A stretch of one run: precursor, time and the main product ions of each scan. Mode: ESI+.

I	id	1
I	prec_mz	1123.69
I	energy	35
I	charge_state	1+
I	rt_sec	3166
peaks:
863.48:3
898.57:2
948.66:1
994.61:8
1037.63:4
1061.76:2
1065.62:100
1066.69:3
1095.64:3
1105.65:24

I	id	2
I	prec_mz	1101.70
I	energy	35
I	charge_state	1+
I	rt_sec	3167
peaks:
485.29:16
486.19:8
607.27:11
647.28:29
665.30:100
891.34:8
892.33:7
970.47:6
1043.38:18
1083.68:26

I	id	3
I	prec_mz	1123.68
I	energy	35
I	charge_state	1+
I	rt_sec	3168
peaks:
863.42:2
898.59:2
948.55:1
994.57:8
1037.67:4
1061.66:1
1065.61:100
1066.55:5
1095.63:4
1105.63:23

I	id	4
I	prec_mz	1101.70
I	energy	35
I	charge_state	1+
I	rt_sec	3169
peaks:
339.17:6
485.30:18
486.25:7
607.49:8
647.30:28
665.31:100
891.40:7
892.33:7
1043.53:18
1083.65:30

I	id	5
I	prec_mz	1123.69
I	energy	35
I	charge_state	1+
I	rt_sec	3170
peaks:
863.50:2
898.60:2
948.76:1
994.55:8
1037.64:4
1061.80:2
1065.61:100
1066.62:3
1095.72:4
1105.64:23

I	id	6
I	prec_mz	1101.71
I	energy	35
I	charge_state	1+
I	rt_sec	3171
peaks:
339.17:6
485.29:18
486.28:7
607.31:10
647.36:29
665.28:100
891.39:7
892.47:6
1043.42:19
1083.57:30

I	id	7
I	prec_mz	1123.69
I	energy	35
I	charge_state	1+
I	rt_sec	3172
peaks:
863.49:2
898.52:2
948.67:1
994.60:7
1037.68:4
1061.77:1
1065.68:100
1066.61:4
1095.67:3
1105.66:23

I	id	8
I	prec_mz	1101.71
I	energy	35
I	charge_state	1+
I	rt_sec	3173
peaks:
485.33:18
486.35:7
607.28:9
647.29:31
665.36:100
891.46:6
892.45:7
970.52:5
1043.57:15
1083.59:29

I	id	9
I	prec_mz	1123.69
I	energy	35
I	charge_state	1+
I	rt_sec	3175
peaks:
863.41:3
898.55:2
948.70:1
994.63:8
1037.63:4
1061.66:1
1065.64:100
1066.58:3
1095.67:3
1105.68:24

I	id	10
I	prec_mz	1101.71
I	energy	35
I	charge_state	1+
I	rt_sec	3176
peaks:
339.20:7
485.25:19
486.26:8
607.36:9
647.28:31
665.30:100
891.30:6
892.26:6
1043.46:17
1083.59:29

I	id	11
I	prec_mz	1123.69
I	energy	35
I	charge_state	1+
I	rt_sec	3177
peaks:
863.50:2
898.54:2
948.61:1
994.59:7
1037.61:4
1061.68:1
1065.62:100
1066.69:3
1095.61:4
1105.67:24

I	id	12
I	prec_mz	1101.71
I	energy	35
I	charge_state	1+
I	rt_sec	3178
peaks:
339.14:5
485.26:16
486.29:7
607.31:8
647.28:27
665.36:100
891.41:6
892.39:6
1043.41:20
1083.55:28

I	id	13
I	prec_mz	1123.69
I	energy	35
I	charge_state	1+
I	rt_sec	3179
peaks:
863.42:3
898.54:2
948.63:1
994.59:7
1037.66:4
1061.71:2
1065.62:100
1066.60:3
1095.66:3
1105.66:24

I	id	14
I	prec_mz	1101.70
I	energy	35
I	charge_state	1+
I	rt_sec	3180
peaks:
485.30:18
486.24:9
607.35:11
647.32:29
665.29:100
891.39:6
892.40:7
970.54:5
1043.48:20
1083.65:30

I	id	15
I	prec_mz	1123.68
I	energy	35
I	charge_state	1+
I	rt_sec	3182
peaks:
863.48:3
898.55:2
948.64:1
994.63:7
1037.63:4
1061.74:1
1065.62:100
1066.69:3
1095.65:3
1105.68:25

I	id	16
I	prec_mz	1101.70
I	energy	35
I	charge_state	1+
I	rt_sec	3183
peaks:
485.31:14
486.30:8
607.37:13
647.34:31
665.35:100
891.65:6
892.44:7
970.50:6
1043.50:20
1083.59:32

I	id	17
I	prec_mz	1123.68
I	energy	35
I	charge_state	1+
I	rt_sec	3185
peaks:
863.50:3
898.63:2
948.65:2
994.57:8
1037.62:4
1061.69:1
1065.61:100
1066.72:4
1095.72:4
1105.65:23

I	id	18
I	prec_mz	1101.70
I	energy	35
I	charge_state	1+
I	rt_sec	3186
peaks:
339.29:6
485.37:18
486.29:8
607.25:10
647.33:30
665.26:100
891.55:7
892.35:5
1043.45:19
1083.55:32

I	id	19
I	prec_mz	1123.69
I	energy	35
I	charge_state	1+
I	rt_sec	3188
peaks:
863.44:3
898.58:2
948.57:1
994.57:7
1037.63:4
1061.71:1
1065.65:100
1066.63:4
1095.72:3
1105.66:27

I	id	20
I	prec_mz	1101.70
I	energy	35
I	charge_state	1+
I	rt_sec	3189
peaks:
339.17:5
485.31:15
486.28:6
504.33:6
607.36:11
647.29:23
665.27:100
892.30:5
1043.40:15
1083.73:25

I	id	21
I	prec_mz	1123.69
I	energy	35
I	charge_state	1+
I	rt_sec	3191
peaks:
863.42:2
898.53:2
948.60:2
994.60:7
1037.64:4
1061.67:2
1065.63:100
1066.60:4
1095.67:4
1105.65:24

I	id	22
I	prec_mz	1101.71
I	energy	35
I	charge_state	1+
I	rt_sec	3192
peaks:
485.29:17
486.28:7
607.28:10
647.35:29
665.28:100
891.37:7
892.40:6
970.38:5
1043.43:17
1083.67:28

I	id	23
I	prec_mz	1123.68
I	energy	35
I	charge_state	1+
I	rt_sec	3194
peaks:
863.39:3
898.53:1
948.58:2
994.61:8
1037.62:3
1061.70:2
1065.63:100
1066.63:3
1095.64:3
1105.65:23

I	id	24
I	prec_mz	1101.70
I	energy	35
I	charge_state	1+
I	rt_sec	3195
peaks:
485.33:15
486.33:7
607.39:9
632.46:5
647.34:27
665.26:100
891.52:6
988.59:5
1043.46:15
1083.72:20

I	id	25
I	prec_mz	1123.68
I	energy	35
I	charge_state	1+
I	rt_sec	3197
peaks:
863.47:3
898.57:1
948.60:1
994.62:7
1037.65:4
1061.66:1
1065.65:100
1066.62:4
1095.66:4
1105.67:24

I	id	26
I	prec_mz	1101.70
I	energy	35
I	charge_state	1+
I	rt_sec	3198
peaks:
339.25:6
485.29:16
486.29:6
607.30:10
647.37:26
665.38:100
891.36:5
892.50:6
1043.43:17
1083.68:25

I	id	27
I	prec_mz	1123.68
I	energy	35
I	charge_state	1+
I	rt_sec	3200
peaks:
863.46:2
898.53:2
948.64:1
994.60:8
1037.64:4
1061.80:2
1065.64:100
1066.71:3
1095.65:4
1105.67:24

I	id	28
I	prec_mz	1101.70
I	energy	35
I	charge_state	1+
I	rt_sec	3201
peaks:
339.35:4
485.34:14
486.31:6
607.30:9
647.34:27
665.34:100
891.41:6
892.40:7
1043.45:17
1083.70:27

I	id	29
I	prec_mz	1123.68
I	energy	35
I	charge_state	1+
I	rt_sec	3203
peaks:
863.55:2
898.48:2
948.57:1
994.60:7
1037.62:3
1061.78:1
1065.62:100
1066.61:3
1095.64:3
1105.66:24

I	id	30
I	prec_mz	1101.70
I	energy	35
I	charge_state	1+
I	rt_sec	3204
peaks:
339.08:6
485.25:16
486.30:9
607.36:10
632.37:5
647.30:27
665.33:100
891.48:9
1043.49:18
1083.60:28

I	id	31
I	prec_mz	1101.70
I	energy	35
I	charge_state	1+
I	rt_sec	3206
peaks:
339.21:4
485.40:20
486.26:7
607.39:10
647.30:28
665.31:100
891.34:7
892.42:7
1043.44:17
1083.57:23

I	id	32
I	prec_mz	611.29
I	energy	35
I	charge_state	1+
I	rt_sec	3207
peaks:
195.07:13
366.22:13
397.26:32
398.25:55
399.28:68
437.28:12
448.29:29
449.25:82
450.25:100
579.28:31

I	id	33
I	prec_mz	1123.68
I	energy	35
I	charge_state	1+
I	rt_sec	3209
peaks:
863.44:3
898.58:2
948.72:1
994.55:8
1037.64:3
1061.65:1
1065.62:100
1066.61:4
1095.70:4
1105.64:25

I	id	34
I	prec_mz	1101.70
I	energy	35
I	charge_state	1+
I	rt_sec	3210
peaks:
339.32:6
485.24:14
486.23:7
607.26:12
647.34:27
665.29:100
891.44:6
892.40:5
1043.35:22
1083.60:27

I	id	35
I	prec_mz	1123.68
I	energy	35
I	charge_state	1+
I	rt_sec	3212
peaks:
863.50:2
898.62:2
948.62:1
994.61:8
1037.60:4
1061.76:2
1065.61:100
1066.69:4
1095.64:3
1105.68:25

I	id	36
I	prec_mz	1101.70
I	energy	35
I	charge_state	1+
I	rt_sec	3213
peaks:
339.23:6
485.31:17
486.28:9
607.31:13
647.30:35
665.36:100
891.45:6
892.35:8
1043.59:20
1083.51:28

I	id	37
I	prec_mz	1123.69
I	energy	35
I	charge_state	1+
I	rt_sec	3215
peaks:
863.47:3
898.55:2
948.60:1
994.60:7
1037.64:4
1061.70:1
1065.62:100
1066.65:3
1095.65:3
1105.64:25

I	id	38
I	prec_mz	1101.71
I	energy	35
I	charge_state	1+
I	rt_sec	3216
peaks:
339.08:5
485.28:16
486.32:7
607.40:10
647.38:28
665.28:100
891.45:6
892.51:7
1043.60:14
1083.54:35

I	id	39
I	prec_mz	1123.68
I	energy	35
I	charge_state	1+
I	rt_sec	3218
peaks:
863.55:2
898.60:2
948.66:1
994.60:8
1037.64:4
1061.77:1
1065.62:100
1066.65:3
1095.66:4
1105.66:24

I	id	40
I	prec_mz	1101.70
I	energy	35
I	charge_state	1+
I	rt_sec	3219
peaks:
485.17:17
486.29:10
607.35:12
632.37:7
647.41:28
665.28:100
891.44:7
892.41:8
1043.37:24
1083.61:24

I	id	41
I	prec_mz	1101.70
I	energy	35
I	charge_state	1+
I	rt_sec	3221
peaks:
485.31:19
486.25:10
607.39:10
647.39:29
665.30:100
891.36:6
892.35:6
1043.09:9
1043.69:9
1083.56:22

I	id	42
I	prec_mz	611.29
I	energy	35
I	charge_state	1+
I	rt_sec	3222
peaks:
195.17:17
367.31:13
397.27:42
398.27:69
399.33:64
448.25:31
449.24:100
450.27:88
578.31:13
579.36:32

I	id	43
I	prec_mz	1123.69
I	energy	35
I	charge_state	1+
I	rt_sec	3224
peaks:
863.70:2
898.53:2
948.58:2
994.59:7
1037.63:4
1061.75:1
1065.64:100
1066.61:3
1095.64:4
1105.66:24

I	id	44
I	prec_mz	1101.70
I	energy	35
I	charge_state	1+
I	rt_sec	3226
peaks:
339.19:6
485.32:17
514.29:5
607.44:9
647.42:24
665.34:100
891.53:5
892.52:6
1043.39:17
1083.64:27

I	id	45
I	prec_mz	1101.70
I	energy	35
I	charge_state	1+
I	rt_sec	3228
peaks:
339.20:4
485.27:19
486.29:5
504.29:4
607.25:7
647.22:23
665.38:100
970.42:5
1043.42:17
1083.60:25

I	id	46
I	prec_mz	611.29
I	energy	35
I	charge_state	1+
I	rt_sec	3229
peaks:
195.07:12
397.24:33
398.26:64
399.24:65
436.25:11
437.25:12
448.25:37
449.26:83
450.34:100
579.38:34

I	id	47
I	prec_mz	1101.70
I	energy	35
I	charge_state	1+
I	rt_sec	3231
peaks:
339.24:7
485.27:18
486.31:8
607.25:10
647.34:28
665.38:100
891.60:8
892.48:5
1043.51:13
1083.62:23

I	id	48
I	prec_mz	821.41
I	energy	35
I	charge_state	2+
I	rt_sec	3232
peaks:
668.48:67
682.54:89
733.74:38
739.10:56
804.22:58
812.42:39
813.12:100
1169.49:39
1226.54:47
1246.67:43

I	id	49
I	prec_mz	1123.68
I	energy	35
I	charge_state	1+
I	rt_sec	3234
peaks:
863.56:3
898.58:1
948.72:1
994.59:8
1037.62:3
1061.72:2
1065.61:100
1066.63:3
1095.72:3
1105.66:24

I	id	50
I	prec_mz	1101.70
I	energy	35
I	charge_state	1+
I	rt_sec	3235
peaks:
485.34:11
486.28:7
607.39:10
647.37:28
665.27:100
745.14:7
891.44:6
892.30:8
1043.38:16
1083.57:23

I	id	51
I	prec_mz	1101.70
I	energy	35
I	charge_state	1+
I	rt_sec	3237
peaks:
339.18:7
485.30:16
486.28:7
504.33:6
607.40:8
647.37:25
665.31:100
892.43:6
1043.48:16
1083.62:31

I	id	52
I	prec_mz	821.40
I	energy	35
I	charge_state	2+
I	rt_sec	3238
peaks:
668.62:68
677.01:39
682.35:60
702.00:27
804.67:55
812.66:100
1133.57:29
1169.43:26
1226.53:45
1246.59:31

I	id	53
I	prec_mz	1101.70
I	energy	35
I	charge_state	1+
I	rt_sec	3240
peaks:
485.32:15
486.26:8
504.25:5
607.38:8
647.39:22
665.35:100
892.53:5
988.39:5
1043.43:18
1083.68:33

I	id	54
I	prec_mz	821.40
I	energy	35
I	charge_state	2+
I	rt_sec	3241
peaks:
668.26:27
668.99:31
682.59:61
804.20:50
812.77:100
813.55:28
1133.57:32
1169.49:29
1226.55:33
1246.63:32

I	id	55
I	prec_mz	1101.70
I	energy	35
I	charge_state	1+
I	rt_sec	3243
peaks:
485.30:14
504.28:5
514.31:5
607.26:10
647.28:27
665.29:100
891.36:7
970.54:5
1043.44:19
1083.59:29

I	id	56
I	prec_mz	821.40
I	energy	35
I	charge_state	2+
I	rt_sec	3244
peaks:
668.53:52
682.56:88
739.15:41
799.12:38
804.22:69
812.68:100
1133.57:39
1169.46:39
1226.56:50
1246.57:48

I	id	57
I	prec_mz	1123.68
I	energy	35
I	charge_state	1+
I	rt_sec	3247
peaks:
863.48:2
898.58:1
948.55:1
994.61:8
1037.59:4
1065.62:100
1066.67:4
1095.65:3
1105.69:24

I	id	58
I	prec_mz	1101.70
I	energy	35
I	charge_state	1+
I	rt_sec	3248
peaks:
339.23:6
485.31:18
486.33:8
607.36:8
647.29:26
665.27:100
891.57:9
892.43:8
1043.61:16
1083.63:29

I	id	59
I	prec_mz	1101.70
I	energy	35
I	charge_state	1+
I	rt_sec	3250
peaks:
485.28:16
486.28:9
607.36:7
647.40:29
665.35:100
891.39:7
892.50:8
970.56:5
1043.52:18
1083.63:35

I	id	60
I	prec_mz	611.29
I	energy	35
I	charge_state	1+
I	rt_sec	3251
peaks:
195.07:13
397.22:37
398.25:65
399.22:59
438.25:11
448.23:29
449.24:100
450.20:74
578.33:12
579.35:28

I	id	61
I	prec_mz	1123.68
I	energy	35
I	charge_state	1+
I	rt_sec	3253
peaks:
863.59:2
898.62:2
948.62:2
994.61:7
1037.65:4
1061.77:2
1065.62:100
1066.61:4
1095.65:3
1105.66:25

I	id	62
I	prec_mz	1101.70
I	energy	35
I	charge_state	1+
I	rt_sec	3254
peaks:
339.08:6
485.25:18
486.31:6
607.34:7
647.35:28
665.26:100
892.46:7
988.49:5
1043.41:18
1083.65:26

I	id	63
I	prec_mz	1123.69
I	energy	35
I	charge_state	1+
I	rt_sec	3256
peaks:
863.49:2
898.52:2
948.62:1
994.60:8
1037.63:4
1061.65:2
1065.60:100
1066.63:3
1095.74:3
1105.65:25

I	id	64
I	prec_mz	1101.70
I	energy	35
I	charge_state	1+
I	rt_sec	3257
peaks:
339.21:7
485.26:17
486.28:6
607.33:10
647.34:23
665.37:100
891.43:6
892.45:6
1043.41:22
1083.67:34

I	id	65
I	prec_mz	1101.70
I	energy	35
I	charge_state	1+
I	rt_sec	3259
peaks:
339.19:7
485.33:18
486.26:12
607.36:12
647.35:31
665.26:100
891.51:7
892.33:5
1043.44:23
1083.63:31

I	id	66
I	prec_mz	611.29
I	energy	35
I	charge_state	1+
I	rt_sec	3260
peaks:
195.04:14
397.26:36
398.28:74
399.30:43
437.21:12
448.24:38
449.24:100
450.31:61
578.28:15
579.28:17

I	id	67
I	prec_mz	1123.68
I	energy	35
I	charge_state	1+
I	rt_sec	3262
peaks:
863.41:3
898.61:2
948.61:2
994.57:8
1037.65:3
1061.60:2
1065.59:100
1066.65:4
1095.72:4
1105.66:26

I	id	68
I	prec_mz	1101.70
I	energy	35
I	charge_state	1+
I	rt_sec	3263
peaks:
339.16:4
485.33:18
486.38:11
607.31:9
647.30:23
665.37:100
892.47:5
970.62:4
1043.51:20
1083.58:24

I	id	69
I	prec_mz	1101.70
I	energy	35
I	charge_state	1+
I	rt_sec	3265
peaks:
485.28:18
486.23:7
607.26:10
647.34:26
665.29:100
891.30:5
892.38:10
988.58:5
1043.45:15
1083.58:21

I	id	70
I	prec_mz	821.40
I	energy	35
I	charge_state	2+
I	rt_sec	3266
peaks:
668.58:54
677.00:25
682.53:71
738.80:23
804.22:56
812.78:100
1133.49:32
1169.50:28
1226.52:34
1246.66:33

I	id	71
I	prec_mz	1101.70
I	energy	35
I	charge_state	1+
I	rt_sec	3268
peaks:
339.11:7
485.28:17
607.21:9
647.33:29
665.26:100
891.40:8
892.33:7
970.52:7
1043.60:15
1083.63:29

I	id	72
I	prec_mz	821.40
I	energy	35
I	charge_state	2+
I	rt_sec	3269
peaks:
668.34:30
682.25:43
738.86:23
799.22:31
804.32:59
812.75:100
1133.57:37
1169.53:34
1226.47:37
1246.58:38

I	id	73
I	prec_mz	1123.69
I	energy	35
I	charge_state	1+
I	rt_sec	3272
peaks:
863.51:2
898.54:2
948.62:1
994.58:7
1037.63:4
1061.67:1
1065.62:100
1066.61:4
1095.64:3
1105.68:24

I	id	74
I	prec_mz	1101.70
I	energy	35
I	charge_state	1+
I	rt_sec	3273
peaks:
485.26:13
486.34:7
504.35:5
607.27:8
647.27:26
665.33:100
891.32:8
988.44:5
1043.40:15
1083.64:26

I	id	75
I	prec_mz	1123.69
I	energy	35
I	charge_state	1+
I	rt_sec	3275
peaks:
863.53:2
898.59:2
948.60:1
994.59:7
1037.60:4
1061.62:1
1065.60:100
1066.70:4
1095.65:4
1105.68:24

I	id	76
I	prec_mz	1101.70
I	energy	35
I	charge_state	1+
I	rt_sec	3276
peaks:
339.21:6
485.31:13
486.38:6
504.24:6
607.34:11
647.35:28
665.29:100
891.38:6
1043.53:17
1083.58:27

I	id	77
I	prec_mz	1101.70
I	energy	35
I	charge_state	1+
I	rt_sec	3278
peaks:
339.18:5
485.29:15
486.28:8
598.44:5
607.40:15
647.29:34
665.27:100
891.44:5
1043.47:23
1083.60:35

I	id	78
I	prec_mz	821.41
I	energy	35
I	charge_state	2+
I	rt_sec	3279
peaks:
668.46:70
682.54:100
739.03:50
804.23:63
812.37:44
813.09:87
1133.47:37
1169.42:38
1226.48:58
1246.60:46

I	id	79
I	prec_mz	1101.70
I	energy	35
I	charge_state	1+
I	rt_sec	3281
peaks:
339.29:7
485.28:15
486.29:7
607.36:11
647.35:26
665.34:100
891.52:7
892.49:5
1043.48:17
1083.60:34

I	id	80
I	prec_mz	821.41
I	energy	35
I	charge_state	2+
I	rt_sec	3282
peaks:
478.25:25
668.52:53
682.44:88
733.47:27
738.97:36
804.20:51
812.64:100
1169.44:36
1226.51:46
1246.62:34

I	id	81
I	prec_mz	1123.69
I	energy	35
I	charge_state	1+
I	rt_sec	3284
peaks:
863.45:2
898.53:2
948.62:1
994.58:7
1037.70:4
1061.72:2
1065.63:100
1066.69:4
1095.68:3
1105.65:25

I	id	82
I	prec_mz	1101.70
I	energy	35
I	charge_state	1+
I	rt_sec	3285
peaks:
339.26:4
485.26:12
486.31:6
607.28:5
647.30:27
665.33:100
891.55:6
970.42:6
1043.54:11
1083.52:22

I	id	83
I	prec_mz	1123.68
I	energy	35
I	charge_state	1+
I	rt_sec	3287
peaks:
863.57:3
898.54:2
948.62:1
994.58:8
1037.60:4
1061.69:1
1065.63:100
1066.70:3
1095.66:4
1105.67:24

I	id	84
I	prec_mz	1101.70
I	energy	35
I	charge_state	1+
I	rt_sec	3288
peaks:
339.19:5
485.30:14
486.22:6
504.33:5
607.40:9
647.30:28
665.29:100
891.52:6
1043.38:17
1083.65:27

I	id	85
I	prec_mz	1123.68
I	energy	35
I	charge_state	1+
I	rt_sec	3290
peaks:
863.46:2
898.48:2
948.59:1
994.58:8
1037.63:4
1061.68:2
1065.62:100
1066.73:4
1095.61:4
1105.66:24

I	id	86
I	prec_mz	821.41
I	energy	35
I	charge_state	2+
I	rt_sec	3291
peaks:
668.60:73
677.10:33
682.58:87
739.06:56
804.63:52
812.65:100
1133.56:32
1169.51:46
1226.54:59
1246.59:50

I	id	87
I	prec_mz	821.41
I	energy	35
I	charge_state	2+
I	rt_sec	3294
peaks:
668.46:60
677.19:28
682.46:96
799.07:30
804.16:66
812.73:100
1133.52:33
1169.46:46
1226.53:44
1246.64:43

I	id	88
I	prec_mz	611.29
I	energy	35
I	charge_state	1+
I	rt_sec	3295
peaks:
195.11:18
397.23:39
398.25:81
399.27:48
437.23:15
448.21:43
449.23:100
450.29:74
578.28:17
579.27:24

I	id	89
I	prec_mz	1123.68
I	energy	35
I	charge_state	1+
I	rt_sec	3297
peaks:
863.46:2
898.59:2
948.64:1
994.64:8
1037.57:4
1061.63:2
1065.62:100
1066.60:3
1095.66:4
1105.70:25

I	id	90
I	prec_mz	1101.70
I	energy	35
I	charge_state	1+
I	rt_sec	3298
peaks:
485.26:17
486.13:7
607.33:11
647.31:24
665.27:100
891.23:7
892.49:5
970.47:6
1043.43:18
1083.57:31

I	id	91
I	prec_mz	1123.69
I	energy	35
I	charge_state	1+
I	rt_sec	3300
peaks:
863.53:2
898.69:2
948.60:1
994.58:8
1037.66:4
1061.76:1
1065.63:100
1066.60:4
1095.68:3
1105.66:25

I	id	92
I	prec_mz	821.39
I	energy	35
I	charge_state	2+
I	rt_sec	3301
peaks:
668.47:72
682.48:84
739.05:71
799.17:43
804.02:46
812.70:100
1133.51:41
1169.47:47
1226.59:65
1246.58:52

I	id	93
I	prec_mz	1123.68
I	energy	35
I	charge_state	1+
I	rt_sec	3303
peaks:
863.41:2
898.65:2
948.57:1
994.58:7
1037.64:4
1061.69:2
1065.62:100
1066.66:3
1095.63:4
1105.66:25

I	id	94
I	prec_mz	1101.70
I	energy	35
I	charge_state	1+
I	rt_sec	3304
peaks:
339.26:6
485.29:15
486.36:6
607.25:11
647.35:30
665.34:100
891.37:6
892.38:8
1043.52:15
1083.58:30

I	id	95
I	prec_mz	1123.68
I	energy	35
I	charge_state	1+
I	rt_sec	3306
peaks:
863.40:3
898.60:2
948.60:2
994.57:7
1037.61:4
1061.79:2
1065.63:100
1066.62:3
1095.64:4
1105.65:24

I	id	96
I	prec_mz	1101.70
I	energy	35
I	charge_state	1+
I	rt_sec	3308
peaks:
339.29:5
485.27:16
486.22:8
607.26:9
647.34:25
665.37:100
891.40:7
970.47:5
1043.48:19
1083.68:30

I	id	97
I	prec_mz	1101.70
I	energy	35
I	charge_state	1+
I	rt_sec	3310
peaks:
485.32:16
486.31:6
607.32:10
647.37:35
665.27:100
891.41:8
892.45:11
988.55:7
1043.45:19
1083.56:29

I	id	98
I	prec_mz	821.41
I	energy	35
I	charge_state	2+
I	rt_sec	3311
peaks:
668.25:37
668.92:33
682.49:83
739.02:46
804.07:46
812.68:100
1133.60:36
1169.50:54
1226.55:45
1246.63:41

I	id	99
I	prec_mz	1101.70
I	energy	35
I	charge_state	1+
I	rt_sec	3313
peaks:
339.24:5
485.36:13
486.31:6
607.36:8
647.29:25
665.32:100
891.47:4
892.49:7
1043.50:20
1083.62:31

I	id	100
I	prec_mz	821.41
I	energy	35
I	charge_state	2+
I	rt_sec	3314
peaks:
668.55:52
682.51:71
739.08:54
804.26:50
812.68:100
1133.57:28
1169.51:36
1226.58:34
1227.54:29
1246.70:31

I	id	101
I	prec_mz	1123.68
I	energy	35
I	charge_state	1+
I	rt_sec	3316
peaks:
863.42:3
898.53:2
948.61:2
994.61:8
1037.62:4
1061.70:1
1065.62:100
1066.63:3
1095.64:4
1105.65:25

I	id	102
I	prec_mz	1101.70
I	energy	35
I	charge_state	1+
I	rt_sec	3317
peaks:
339.15:6
391.28:6
485.32:19
486.16:12
607.27:9
647.27:27
665.36:100
892.30:8
1043.44:25
1083.62:41

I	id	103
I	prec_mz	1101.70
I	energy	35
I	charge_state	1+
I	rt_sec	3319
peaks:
485.23:21
486.14:10
607.25:11
632.38:5
647.29:28
665.27:100
892.38:5
970.47:7
1043.46:24
1083.57:31

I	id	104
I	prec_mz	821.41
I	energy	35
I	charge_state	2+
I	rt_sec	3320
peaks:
668.51:53
682.45:88
733.62:52
738.98:42
804.18:45
812.77:100
1133.51:37
1169.47:50
1226.51:48
1246.63:56

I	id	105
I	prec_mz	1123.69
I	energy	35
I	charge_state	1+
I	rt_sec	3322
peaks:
863.43:3
898.55:1
948.63:1
994.61:7
1037.65:4
1061.67:2
1065.62:100
1066.61:3
1095.64:3
1105.67:25

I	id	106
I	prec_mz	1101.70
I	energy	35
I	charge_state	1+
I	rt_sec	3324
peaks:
339.26:5
485.25:16
486.25:6
607.30:7
647.28:31
665.35:100
891.45:6
892.42:5
1043.51:20
1083.58:26

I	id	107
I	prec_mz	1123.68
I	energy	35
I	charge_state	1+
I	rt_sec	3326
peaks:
863.52:2
898.50:2
948.61:1
994.59:7
1037.63:4
1061.72:1
1065.63:100
1066.66:4
1095.64:3
1105.65:24

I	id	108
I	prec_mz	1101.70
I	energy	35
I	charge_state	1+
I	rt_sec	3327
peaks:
339.24:7
485.35:19
504.28:4
607.25:10
647.35:31
665.28:100
891.40:8
988.59:6
1043.36:18
1083.53:27

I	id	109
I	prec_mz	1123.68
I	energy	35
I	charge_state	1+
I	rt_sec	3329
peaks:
863.42:3
898.52:2
948.59:1
994.61:8
1037.61:4
1061.70:2
1065.64:100
1066.61:3
1095.62:3
1105.67:25

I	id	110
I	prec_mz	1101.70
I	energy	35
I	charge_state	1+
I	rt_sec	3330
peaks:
339.17:5
485.26:13
486.22:10
607.39:8
647.29:25
665.27:100
891.49:6
892.42:7
1043.57:16
1083.59:24

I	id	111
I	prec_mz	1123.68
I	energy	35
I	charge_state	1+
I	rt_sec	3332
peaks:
863.43:2
898.54:2
948.59:1
994.61:7
1037.67:4
1061.75:1
1065.63:100
1066.61:3
1095.66:4
1105.66:24

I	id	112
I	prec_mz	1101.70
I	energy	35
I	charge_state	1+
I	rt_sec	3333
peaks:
339.17:5
485.34:11
486.24:7
607.29:11
647.34:27
665.36:100
891.56:5
1043.44:17
1073.56:4
1083.62:30

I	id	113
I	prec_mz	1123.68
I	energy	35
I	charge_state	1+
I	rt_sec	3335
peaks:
863.44:2
898.64:2
948.63:1
994.56:7
1037.62:4
1061.71:1
1065.61:100
1066.70:3
1095.63:3
1105.65:25

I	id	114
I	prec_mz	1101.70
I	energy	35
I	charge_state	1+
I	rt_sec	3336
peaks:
339.31:5
485.33:13
486.25:6
504.30:5
607.32:11
647.35:22
665.35:100
892.46:7
1043.43:15
1083.64:19

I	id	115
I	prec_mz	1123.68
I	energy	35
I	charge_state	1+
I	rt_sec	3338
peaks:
863.46:3
898.53:2
948.62:2
994.61:8
1037.64:4
1061.70:1
1065.62:100
1066.68:4
1095.68:4
1105.66:24

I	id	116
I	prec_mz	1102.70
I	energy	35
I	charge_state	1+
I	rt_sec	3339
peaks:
339.23:11
485.31:20
486.36:21
647.26:20
648.28:23
665.34:95
666.31:100
989.58:11
1044.56:37
1084.68:50

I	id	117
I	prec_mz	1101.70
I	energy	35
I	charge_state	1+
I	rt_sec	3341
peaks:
485.33:19
486.34:10
504.30:5
607.20:9
647.39:28
665.28:100
891.39:7
970.52:6
1043.47:23
1083.67:28

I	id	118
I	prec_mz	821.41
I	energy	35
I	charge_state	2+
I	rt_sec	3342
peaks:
668.48:51
682.52:75
725.11:30
738.80:25
804.44:64
812.74:100
1133.53:25
1169.50:37
1226.52:39
1246.60:29

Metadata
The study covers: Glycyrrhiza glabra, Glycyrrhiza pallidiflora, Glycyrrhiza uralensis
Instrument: LTQ-FT (Thermo Fisher Scientific)
Sample: tissue: leaf; isolate: KDRI2022_SE34_GU0001; organism: Glycyrrhiza uralensis
Dataset: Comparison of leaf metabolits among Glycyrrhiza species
